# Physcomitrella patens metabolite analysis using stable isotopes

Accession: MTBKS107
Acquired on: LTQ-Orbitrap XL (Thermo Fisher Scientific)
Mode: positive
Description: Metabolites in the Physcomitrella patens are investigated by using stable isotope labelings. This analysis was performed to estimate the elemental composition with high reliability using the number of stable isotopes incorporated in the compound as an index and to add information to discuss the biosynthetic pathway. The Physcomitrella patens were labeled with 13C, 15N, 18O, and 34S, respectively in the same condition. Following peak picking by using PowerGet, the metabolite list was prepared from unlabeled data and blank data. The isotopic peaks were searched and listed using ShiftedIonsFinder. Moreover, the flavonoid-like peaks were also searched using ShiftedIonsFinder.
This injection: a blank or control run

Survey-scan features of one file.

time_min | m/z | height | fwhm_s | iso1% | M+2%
52.36 | 280.264 | 1.8e4 | 10 | - | -
52.36 | 465.379 | 1.7e4 | 46 | - | -
52.36 | 734.238 | 1.5e4 | 186 | - | -
52.36 | 642.531 | 1.2e4 | 36 | - | -
52.36 | 570.510 | 1.1e4 | 31 | - | -
52.36 | 597.361 | 9.6e3 | 16 | - | -
52.40 | 420.405 | 2.7e4 | 63 | - | -
52.40 | 872.588 | 2.6e4 | 13 | 60 | -
52.40 | 552.411 | 1.8e4 | 70 | - | -
52.40 | 591.386 | 1.6e4 | 18 | - | -
52.40 | 538.359 | 1.1e4 | 44 | - | -
52.40 | 664.427 | 1.0e4 | 57 | - | -
52.44 | 660.433 | 1.4e4 | 147 | - | -
52.44 | 584.474 | 1.2e4 | 16 | - | -
52.49 | 519.402 | 1.8e4 | 13 | - | -
52.49 | 560.453 | 1.7e4 | 160 | - | -
52.49 | 692.495 | 1.6e4 | 36 | - | -
52.49 | 506.297 | 1.2e4 | 16 | - | -
52.49 | 672.437 | 1.2e4 | 65 | - | -
52.49 | 564.339 | 1.1e4 | 36 | - | -
52.49 | 588.484 | 1.1e4 | 41 | - | -
52.49 | 188.627 | 9.8e3 | 41 | - | -
52.49 | 824.433 | 9.2e3 | 49 | - | -
52.49 | 446.312 | 9.1e3 | 26 | - | -
52.49 | 644.208 | 7.8e3 | 26 | - | -
52.53 | 436.306 | 3.5e4 | 13 | - | -
52.53 | 405.264 | 3.3e4 | 13 | - | -
52.53 | 427.246 | 3.0e4 | 13 | - | -
52.53 | 702.516 | 2.3e4 | 78 | - | -
52.53 | 634.417 | 2.2e4 | 44 | - | -
52.53 | 501.341 | 1.6e4 | 23 | - | -
52.53 | 686.557 | 1.5e4 | 362 | - | -
52.53 | 198.175 | 1.4e4 | 65 | - | -
52.53 | 556.277 | 1.4e4 | 23 | - | -
52.53 | 188.615 | 8.9e3 | 18 | - | -
52.57 | 643.634 | 1.9e4 | 123 | - | -
52.57 | 850.575 | 1.9e4 | 15 | 109 | -
52.57 | 448.328 | 1.8e4 | 13 | - | -
52.57 | 344.316 | 1.5e4 | 10 | - | -
52.57 | 744.563 | 1.5e4 | 189 | - | -
52.57 | 678.443 | 1.4e4 | 92 | - | -
52.57 | 806.527 | 1.4e4 | 18 | - | -
52.57 | 735.474 | 1.2e4 | 44 | - | -
52.57 | 616.406 | 1.2e4 | 15 | - | -
52.57 | 378.249 | 1.1e4 | 33 | - | -
52.57 | 617.447 | 1.0e4 | 15 | - | -
52.57 | 677.482 | 1.0e4 | 10 | - | -
52.57 | 352.233 | 9.6e3 | 73 | - | -
52.62 | 678.479 | 2.5e4 | 36 | - | -
52.62 | 808.258 | 2.1e4 | 305 | 46 | -
52.62 | 550.432 | 1.6e4 | 39 | - | -
52.62 | 706.511 | 1.5e4 | 28 | - | -
52.62 | 1178.357 | 1.2e4 | 34 | - | -
52.62 | 524.307 | 9.9e3 | 52 | - | -
52.62 | 626.376 | 9.4e3 | 34 | - | -
52.66 | 624.448 | 3.5e4 | 13 | - | -
52.66 | 780.226 | 2.3e4 | 279 | - | -
52.66 | 540.448 | 2.2e4 | 41 | - | -
52.66 | 547.361 | 2.2e4 | 18 | - | -
52.66 | 596.416 | 2.1e4 | 10 | - | -
52.66 | 454.265 | 1.7e4 | 316 | - | -
52.66 | 704.459 | 1.5e4 | 134 | - | -
52.66 | 409.372 | 1.5e4 | 39 | - | -
52.66 | 456.405 | 1.5e4 | 31 | - | -
52.66 | 687.509 | 1.4e4 | 13 | - | -
52.66 | 536.307 | 1.3e4 | 137 | - | -
52.66 | 578.462 | 1.0e4 | 23 | - | -
52.66 | 610.380 | 9.9e3 | 13 | - | -
52.66 | 617.482 | 9.9e3 | 13 | - | -
52.66 | 500.432 | 9.7e3 | 26 | - | -
52.66 | 758.542 | 9.5e3 | 18 | - | -
52.66 | 466.265 | 9.2e3 | 13 | - | -
52.66 | 188.621 | 9.1e3 | 46 | - | -
52.66 | 797.162 | 8.5e3 | 39 | - | -
52.70 | 828.561 | 2.4e4 | 13 | 89 | -
52.70 | 957.297 | 1.9e4 | 226 | - | -
52.70 | 774.558 | 1.7e4 | 81 | - | -
52.74 | 589.415 | 2.0e4 | 54 | - | -
52.74 | 594.385 | 1.3e4 | 197 | - | -
52.74 | 392.228 | 1.1e4 | 31 | - | -
52.74 | 624.557 | 1.1e4 | 23 | - | -
52.74 | 893.660 | 9.9e3 | 16 | - | -
52.79 | 560.380 | 2.8e4 | 44 | - | -
52.79 | 457.314 | 2.4e4 | 13 | - | -
52.79 | 506.405 | 1.9e4 | 39 | - | -
52.79 | 660.505 | 1.5e4 | 144 | - | -
52.79 | 551.392 | 1.5e4 | 16 | - | -
52.79 | 581.330 | 1.3e4 | 15 | - | -
52.83 | 574.468 | 3.1e4 | 36 | 38 | -
52.83 | 498.416 | 1.4e4 | 52 | - | -
52.83 | 503.335 | 1.1e4 | 15 | - | -
52.83 | 732.457 | 1.1e4 | 73 | - | -
52.87 | 670.511 | 1.0e4 | 47 | - | -
52.87 | 540.462 | 9.8e3 | 13 | - | -
52.92 | 730.532 | 3.3e4 | 39 | - | -
52.92 | 806.548 | 2.6e4 | 13 | - | -
52.92 | 333.300 | 2.3e4 | 45 | - | -
52.92 | 603.495 | 2.2e4 | 29 | - | -
52.92 | 604.442 | 2.1e4 | 91 | - | -
52.92 | 458.384 | 2.0e4 | 65 | - | -
52.92 | 565.335 | 1.6e4 | 18 | - | -
52.92 | 688.537 | 1.5e4 | 200 | - | -
52.92 | 638.572 | 1.3e4 | 28 | - | -
52.92 | 516.302 | 1.2e4 | 52 | - | -
52.92 | 818.563 | 9.0e3 | 21 | - | -
52.92 | 503.413 | 8.3e3 | 16 | - | -
52.96 | 648.431 | 2.6e4 | 18 | - | -
52.96 | 512.307 | 2.3e4 | 131 | - | -
52.96 | 558.437 | 1.9e4 | 60 | - | -
52.96 | 862.589 | 1.6e4 | 31 | - | -
52.96 | 543.474 | 1.5e4 | 18 | - | -
52.96 | 656.510 | 1.4e4 | 97 | - | -
52.96 | 682.599 | 1.3e4 | 65 | - | -
52.96 | 532.355 | 1.1e4 | 21 | - | -
52.96 | 432.296 | 1.1e4 | 65 | - | -
52.96 | 488.395 | 1.1e4 | 18 | - | -
52.96 | 740.641 | 1.0e4 | 28 | - | -
52.96 | 446.275 | 1.0e4 | 49 | - | -
52.96 | 642.567 | 1.0e4 | 18 | - | -
52.96 | 774.536 | 9.5e3 | 23 | - | -
52.96 | 446.119 | 8.9e3 | 10 | - | -
52.96 | 786.308 | 8.3e3 | 23 | - | -
52.96 | 1340.607 | 7.6e3 | 16 | - | -
53.00 | 421.353 | 2.9e4 | 26 | - | -
53.00 | 626.484 | 2.6e4 | 42 | - | -
53.00 | 540.411 | 2.1e4 | 13 | - | -
53.00 | 602.463 | 1.7e4 | 240 | - | -
53.00 | 394.244 | 1.3e4 | 399 | - | -
53.00 | 640.551 | 1.0e4 | 29 | - | -
53.00 | 626.536 | 9.9e3 | 23 | - | -
53.00 | 602.499 | 9.3e3 | 37 | - | -
53.00 | 584.489 | 8.9e3 | 31 | - | -
53.00 | 466.317 | 7.1e3 | 18 | - | -
53.05 | 625.335 | 2.0e4 | 10 | - | -
53.05 | 622.453 | 1.4e4 | 29 | - | -
53.05 | 558.400 | 1.1e4 | 39 | - | -
53.05 | 668.583 | 9.6e3 | 47 | - | -
53.09 | 784.534 | 2.9e4 | 13 | 82 | -
53.09 | 422.348 | 2.8e4 | 29 | - | -
53.09 | 820.542 | 1.6e4 | 232 | - | -
53.09 | 596.437 | 1.5e4 | 97 | - | -
53.09 | 792.511 | 1.2e4 | 21 | - | -
53.09 | 427.303 | 1.2e4 | 29 | - | -
53.09 | 835.561 | 1.1e4 | 29 | - | -
53.09 | 958.687 | 9.4e3 | 21 | - | -
53.09 | 723.143 | 8.7e3 | 31 | - | -
53.13 | 408.332 | 3.4e4 | 26 | - | -
53.13 | 603.408 | 2.0e4 | 42 | - | -
53.13 | 352.321 | 1.9e4 | 26 | - | -
53.13 | 762.522 | 1.9e4 | 13 | - | -
53.13 | 397.379 | 1.6e4 | 13 | - | -
53.13 | 646.490 | 1.6e4 | 268 | - | -
53.13 | 714.552 | 1.5e4 | 249 | - | -
53.13 | 413.288 | 1.4e4 | 13 | - | -
53.13 | 516.390 | 1.2e4 | 89 | - | -
53.13 | 590.463 | 1.1e4 | 21 | - | -
53.13 | 809.560 | 1.1e4 | 18 | - | -
53.13 | 598.489 | 1.0e4 | 18 | - | -
53.13 | 594.422 | 1.0e4 | 21 | - | -
53.13 | 670.526 | 1.0e4 | 53 | - | -
53.13 | 1222.346 | 9.6e3 | 16 | - | -
53.13 | 760.521 | 9.4e3 | 18 | - | -
53.13 | 598.504 | 8.8e3 | 24 | - | -
53.18 | 936.684 | 2.9e4 | 13 | - | -
53.18 | 406.295 | 2.8e4 | 18 | - | -
53.18 | 805.608 | 2.7e4 | 21 | - | -
53.18 | 718.474 | 2.1e4 | 116 | - | -
53.18 | 568.442 | 2.0e4 | 74 | - | -
53.18 | 198.179 | 1.7e4 | 45 | - | -
53.18 | 624.505 | 1.3e4 | 26 | - | -
53.18 | 716.604 | 1.3e4 | 29 | - | -
53.18 | 188.627 | 1.3e4 | 42 | - | -
53.18 | 802.567 | 1.2e4 | 24 | - | -
53.18 | 554.318 | 1.1e4 | 115 | - | -
53.18 | 522.473 | 1.1e4 | 18 | - | -
53.18 | 188.632 | 1.0e4 | 42 | - | -
53.18 | 708.453 | 1.0e4 | 16 | - | -
53.18 | 818.584 | 9.3e3 | 16 | - | -
53.18 | 742.196 | 9.1e3 | 49 | - | -
53.18 | 564.411 | 9.0e3 | 24 | - | -
53.22 | 496.385 | 2.7e4 | 16 | - | -
53.22 | 630.495 | 2.2e4 | 184 | - | -
53.22 | 441.321 | 1.3e4 | 18 | - | -
53.22 | 422.239 | 8.9e3 | 18 | - | -
53.26 | 422.327 | 2.5e4 | 18 | - | -
53.26 | 445.364 | 2.4e4 | 10 | - | -
53.26 | 621.434 | 2.4e4 | 34 | - | -
53.26 | 279.159 | 2.3e4 | 16 | - | -
53.26 | 650.448 | 2.2e4 | 24 | - | -
53.26 | 536.416 | 1.8e4 | 58 | - | -
53.26 | 709.515 | 1.5e4 | 261 | - | -
53.26 | 826.620 | 1.4e4 | 10 | - | -
53.26 | 429.262 | 1.2e4 | 19 | - | -
53.26 | 617.482 | 1.2e4 | 34 | - | -
53.26 | 647.435 | 1.1e4 | 34 | - | -
53.26 | 518.333 | 1.1e4 | 42 | - | -
53.26 | 578.427 | 9.2e3 | 21 | - | -
53.31 | 149.023 | 2.7e4 | 21 | - | -
53.31 | 492.390 | 2.4e4 | 21 | - | -
53.31 | 765.534 | 1.4e4 | 13 | - | -
53.31 | 469.314 | 1.2e4 | 13 | - | -
53.31 | 1089.323 | 1.1e4 | 26 | - | -
53.31 | 548.344 | 8.4e3 | 21 | - | -
53.35 | 372.311 | 3.2e4 | 13 | - | -
53.35 | 427.246 | 2.8e4 | 16 | - | -
53.35 | 436.306 | 2.2e4 | 13 | - | -
53.35 | 422.291 | 1.6e4 | 40 | - | -
53.35 | 478.353 | 1.3e4 | 18 | - | -
53.35 | 271.188 | 1.1e4 | 26 | - | -
53.35 | 653.572 | 9.8e3 | 29 | - | -
53.40 | 645.514 | 2.9e4 | 115 | - | -
53.40 | 892.658 | 2.7e4 | 19 | - | -
53.40 | 522.401 | 1.7e4 | 113 | - | -
53.40 | 416.374 | 1.3e4 | 16 | - | -
53.40 | 481.393 | 1.0e4 | 11 | - | -
53.40 | 371.316 | 8.9e3 | 16 | - | -
53.44 | 630.422 | 1.9e4 | 11 | - | -
53.44 | 564.448 | 1.6e4 | 11 | - | -
53.44 | 473.319 | 1.3e4 | 11 | - | -
53.44 | 574.432 | 1.3e4 | 158 | - | -
53.44 | 883.673 | 1.2e4 | 27 | - | -
53.44 | 570.437 | 1.1e4 | 16 | - | -
53.44 | 502.375 | 1.0e4 | 16 | - | -
53.48 | 452.359 | 2.2e4 | 13 | - | -
53.48 | 516.360 | 1.4e4 | 16 | - | -
53.48 | 654.407 | 1.0e4 | 90 | - | -
53.48 | 503.414 | 1.0e4 | 16 | - | -
53.48 | 483.409 | 9.9e3 | 11 | - | -
53.53 | 629.482 | 1.9e4 | 42 | - | -
53.53 | 692.495 | 1.8e4 | 48 | - | -
53.53 | 614.499 | 1.5e4 | 153 | - | -
53.53 | 753.440 | 1.4e4 | 34 | - | -
53.53 | 570.292 | 1.4e4 | 29 | - | -
53.53 | 744.584 | 1.3e4 | 27 | - | -
53.53 | 786.308 | 1.2e4 | 29 | - | -
53.53 | 628.515 | 1.2e4 | 19 | - | -
53.53 | 506.479 | 1.2e4 | 45 | - | -
53.53 | 460.291 | 1.2e4 | 34 | - | -
53.53 | 627.379 | 1.1e4 | 26 | - | -
53.53 | 815.214 | 1.1e4 | 19 | - | -
53.53 | 542.478 | 1.0e4 | 34 | - | -
53.53 | 781.227 | 9.7e3 | 32 | - | -
53.53 | 809.636 | 8.5e3 | 19 | - | -
53.57 | 600.448 | 2.4e4 | 56 | - | -
53.57 | 478.447 | 1.9e4 | 90 | - | -
53.57 | 832.295 | 1.7e4 | 328 | - | -
53.57 | 778.496 | 1.3e4 | 34 | - | -
53.57 | 622.453 | 1.2e4 | 32 | - | -
53.57 | 1339.608 | 1.2e4 | 84 | - | -
53.57 | 554.354 | 1.1e4 | 95 | - | -
53.62 | 500.432 | 1.6e4 | 103 | - | -
53.62 | 742.620 | 1.5e4 | 344 | - | -
53.62 | 675.452 | 1.2e4 | 11 | - | -
53.62 | 737.481 | 1.1e4 | 27 | - | -
53.62 | 406.280 | 1.0e4 | 35 | - | -
53.62 | 352.233 | 9.5e3 | 19 | - | -
53.62 | 392.228 | 9.3e3 | 58 | - | -
53.66 | 625.335 | 3.3e4 | 13 | - | -
53.66 | 460.364 | 2.4e4 | 21 | - | -
53.66 | 492.354 | 2.2e4 | 27 | - | -
53.66 | 1007.629 | 2.0e4 | 19 | - | -
53.66 | 596.364 | 1.7e4 | 326 | - | -
53.66 | 495.330 | 1.5e4 | 13 | - | -
53.66 | 1105.337 | 1.2e4 | 48 | - | -
53.66 | 484.437 | 9.3e3 | 16 | - | -
53.71 | 658.489 | 1.9e4 | 389 | - | -
53.71 | 883.277 | 1.6e4 | 250 | - | -
53.71 | 693.455 | 1.5e4 | 35 | - | -
53.71 | 792.511 | 1.3e4 | 21 | - | -
53.71 | 485.404 | 1.0e4 | 29 | - | -
53.71 | 506.406 | 9.7e3 | 27 | - | -
53.71 | 576.448 | 9.5e3 | 45 | - | -
53.71 | 235.181 | 9.3e3 | 24 | - | -
53.75 | 520.421 | 2.2e4 | 19 | - | -
53.75 | 448.364 | 1.6e4 | 58 | - | -
53.75 | 198.184 | 1.3e4 | 11 | - | -
53.75 | 676.500 | 1.1e4 | 42 | - | -
53.75 | 638.573 | 9.7e3 | 37 | - | -
53.75 | 528.427 | 8.7e3 | 32 | - | -
53.80 | 700.558 | 1.8e4 | 53 | - | -
53.80 | 1002.674 | 1.8e4 | 16 | - | -
53.80 | 1030.706 | 1.6e4 | 19 | - | -
53.80 | 500.307 | 1.4e4 | 289 | - | -
53.80 | 1008.632 | 1.3e4 | 13 | - | -
53.80 | 474.343 | 1.3e4 | 13 | - | -
53.80 | 478.338 | 1.3e4 | 27 | - | -
53.80 | 572.452 | 1.2e4 | 143 | - | -
53.80 | 797.162 | 1.0e4 | 43 | - | -
53.80 | 594.349 | 9.3e3 | 69 | - | -
53.84 | 482.296 | 2.9e4 | 380 | - | -
53.84 | 718.511 | 2.9e4 | 226 | - | -
53.84 | 590.426 | 2.7e4 | 66 | - | -
53.84 | 1104.337 | 2.7e4 | 233 | - | -
53.84 | 464.286 | 2.5e4 | 307 | - | -
53.84 | 478.301 | 2.5e4 | 291 | - | -
53.84 | 1146.328 | 2.4e4 | 205 | 104 | -
53.84 | 438.270 | 2.3e4 | 482 | - | -
53.84 | 572.416 | 2.2e4 | 42 | - | -
53.84 | 566.405 | 2.0e4 | 21 | - | -
53.84 | 441.322 | 1.9e4 | 13 | - | -
53.84 | 1020.778 | 1.9e4 | 45 | 58 | -
53.84 | 380.228 | 1.8e4 | 261 | - | -
53.84 | 1031.317 | 1.7e4 | 262 | - | -
53.84 | 528.463 | 1.6e4 | 140 | - | -
53.84 | 523.361 | 1.6e4 | 19 | - | -
53.84 | 1149.326 | 1.6e4 | 257 | - | -
53.84 | 744.548 | 1.5e4 | 11 | - | -
53.84 | 504.354 | 1.5e4 | 43 | - | -
53.84 | 580.479 | 1.4e4 | 21 | - | -
53.84 | 470.421 | 1.4e4 | 42 | - | -
53.84 | 456.281 | 1.4e4 | 286 | - | -
53.84 | 610.578 | 1.4e4 | 149 | - | -
53.84 | 544.458 | 1.4e4 | 171 | - | -
53.84 | 835.562 | 1.3e4 | 29 | - | -
53.84 | 530.406 | 1.3e4 | 27 | - | -
53.84 | 460.291 | 1.3e4 | 175 | - | -
53.84 | 466.265 | 1.2e4 | 21 | - | -
53.84 | 756.635 | 1.2e4 | 116 | - | -
53.84 | 1161.344 | 1.2e4 | 37 | - | -
53.84 | 700.600 | 1.2e4 | 37 | - | -
53.84 | 458.384 | 1.2e4 | 77 | - | -
53.84 | 524.343 | 1.2e4 | 170 | - | -
53.84 | 644.437 | 1.1e4 | 11 | - | -
53.84 | 594.437 | 1.1e4 | 16 | - | -
53.84 | 860.327 | 1.1e4 | 120 | - | -
53.84 | 428.249 | 1.1e4 | 37 | - | -
53.84 | 540.463 | 9.7e3 | 21 | - | -
53.84 | 868.264 | 8.5e3 | 24 | - | -
53.88 | 708.512 | 3.2e4 | 264 | - | -
53.88 | 576.411 | 2.3e4 | 153 | - | -
53.88 | 686.521 | 2.3e4 | 171 | - | -
53.88 | 520.349 | 1.9e4 | 401 | - | -
53.88 | 436.255 | 1.8e4 | 321 | - | -
53.88 | 936.684 | 1.7e4 | 11 | - | -
53.88 | 498.291 | 1.7e4 | 338 | - | -
53.88 | 579.351 | 1.6e4 | 66 | - | -
53.88 | 452.286 | 1.4e4 | 63 | - | -
53.88 | 540.500 | 1.4e4 | 27 | - | -
53.88 | 649.428 | 1.3e4 | 21 | - | -
53.88 | 664.500 | 1.3e4 | 71 | - | -
53.88 | 740.640 | 1.3e4 | 183 | - | -
53.88 | 570.349 | 1.0e4 | 40 | - | -
53.88 | 664.428 | 1.0e4 | 19 | - | -
53.97 | 765.534 | 1.5e4 | 13 | - | -
54.02 | 537.150 | 2.5e4 | 21 | - | -
54.02 | 519.140 | 2.0e4 | 27 | - | -
54.02 | 498.416 | 1.6e4 | 21 | - | -
54.02 | 596.417 | 1.4e4 | 16 | - | -
54.02 | 373.098 | 1.3e4 | 26 | - | -
54.06 | 892.658 | 2.2e4 | 11 | - | -
54.06 | 630.422 | 2.0e4 | 13 | - | -
54.06 | 426.395 | 1.9e4 | 24 | - | -
54.06 | 424.254 | 1.9e4 | 229 | - | -
54.06 | 862.590 | 1.6e4 | 37 | - | -
54.06 | 598.489 | 1.4e4 | 53 | - | -
54.06 | 602.391 | 1.3e4 | 11 | - | -
54.06 | 624.469 | 1.2e4 | 37 | - | -
54.06 | 590.463 | 1.2e4 | 35 | - | -
54.11 | 562.432 | 2.7e4 | 24 | - | -
54.11 | 434.275 | 1.9e4 | 428 | - | -
54.11 | 566.427 | 1.3e4 | 124 | - | -
54.11 | 642.494 | 1.3e4 | 297 | - | -
54.11 | 802.568 | 1.2e4 | 97 | - | -
54.11 | 528.302 | 1.1e4 | 26 | - | -
54.11 | 271.188 | 1.1e4 | 50 | - | -
54.11 | 418.244 | 1.1e4 | 43 | - | -
54.11 | 626.448 | 1.0e4 | 16 | - | -
54.11 | 719.515 | 9.7e3 | 24 | - | -
54.15 | 721.508 | 2.5e4 | 16 | - | -
54.15 | 543.474 | 2.1e4 | 24 | - | -
54.15 | 1248.378 | 1.8e4 | 220 | 115 | -
54.15 | 476.395 | 1.7e4 | 11 | - | -
54.15 | 788.575 | 1.6e4 | 18 | - | -
54.15 | 735.524 | 1.5e4 | 24 | - | -
54.15 | 478.374 | 1.5e4 | 111 | - | -
54.15 | 605.402 | 1.4e4 | 16 | - | -
54.15 | 744.584 | 1.4e4 | 11 | - | -
54.15 | 516.302 | 1.4e4 | 140 | - | -
54.15 | 480.317 | 1.4e4 | 253 | - | -
54.15 | 496.385 | 1.3e4 | 16 | - | -
54.15 | 674.522 | 1.1e4 | 24 | - | -
54.15 | 716.604 | 1.1e4 | 79 | - | -
54.15 | 618.386 | 1.1e4 | 37 | - | -
54.15 | 551.393 | 1.0e4 | 16 | - | -
54.19 | 746.455 | 2.7e4 | 279 | 53 | -
54.19 | 514.447 | 1.6e4 | 87 | - | -
54.19 | 580.443 | 1.5e4 | 39 | - | -
54.19 | 737.482 | 1.4e4 | 18 | - | -
54.19 | 672.436 | 1.3e4 | 77 | - | -
54.19 | 627.379 | 1.1e4 | 53 | - | -
54.19 | 530.442 | 1.0e4 | 37 | - | -
54.24 | 406.353 | 3.4e4 | 16 | - | -
54.24 | 146.980 | 2.5e4 | 66 | - | -
54.24 | 776.516 | 2.1e4 | 29 | - | -
54.24 | 712.609 | 1.8e4 | 362 | - | -
54.24 | 894.492 | 1.7e4 | 252 | - | -
54.24 | 603.430 | 1.6e4 | 92 | - | -
54.24 | 556.530 | 1.6e4 | 124 | - | -
54.24 | 700.573 | 1.6e4 | 291 | - | -
54.24 | 600.484 | 1.6e4 | 276 | - | -
